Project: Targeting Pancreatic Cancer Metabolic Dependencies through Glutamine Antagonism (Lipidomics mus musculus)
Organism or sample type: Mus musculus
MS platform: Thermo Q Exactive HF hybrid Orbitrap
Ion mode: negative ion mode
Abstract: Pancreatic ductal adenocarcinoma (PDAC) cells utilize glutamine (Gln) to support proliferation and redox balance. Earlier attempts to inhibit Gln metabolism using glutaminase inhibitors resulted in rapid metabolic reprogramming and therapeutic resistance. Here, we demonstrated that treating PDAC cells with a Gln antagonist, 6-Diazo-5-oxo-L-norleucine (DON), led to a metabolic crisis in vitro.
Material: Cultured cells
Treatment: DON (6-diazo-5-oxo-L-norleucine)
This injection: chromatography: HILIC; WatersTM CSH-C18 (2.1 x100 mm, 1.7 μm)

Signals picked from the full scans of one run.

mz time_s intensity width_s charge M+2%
466.3278 863 1.1e4 16 - -
465.1697 863 9.9e3 14 - -
375.1787 863 7.8e3 14 - -
505.5773 863 7.4e3 21 - -
381.3734 864 6.9e4 23 - -
962.6009 864 6.2e4 7 1 -
842.6278 864 5.0e4 6 1 -
508.3736 864 3.3e4 20 - -
902.5892 864 2.8e4 6 - -
641.4453 864 2.1e4 15 - -
637.5048 864 2.1e4 11 - -
698.9106 864 1.9e4 14 - -
498.3075 864 1.7e4 20 - -
447.0635 864 1.7e4 13 - -
421.2987 864 1.6e4 11 - -
613.3961 864 1.5e4 44 - -
537.3644 864 1.3e4 43 - -
477.3432 864 1.3e4 38 - -
494.3588 864 1.2e4 7 - -
700.4468 864 1.2e4 11 - -
695.3120 864 1.1e4 10 - -
481.4258 864 1.1e4 20 - -
994.6343 866 5.3e4 6 1 -
756.5913 866 5.1e4 4 - -
936.6314 866 4.9e4 4 1 -
915.6084 866 4.5e4 13 1 -
1161.7347 866 2.7e4 10 - -
841.6165 866 2.6e4 5 - -
866.6275 866 2.2e4 9 - -
558.3284 866 1.7e4 18 - -
494.2212 866 1.7e4 17 - -
539.3365 866 1.2e4 31 - -
373.2775 866 9.2e3 12 - -
703.5118 866 8.5e3 20 - -
980.6189 867 5.3e4 7 1 -
888.5880 867 4.8e4 7 - -
860.5785 867 4.7e4 4 - -
837.5371 867 3.1e4 7 - -
891.5577 867 2.5e4 15 - -
582.5102 868 5.6e4 8 - -
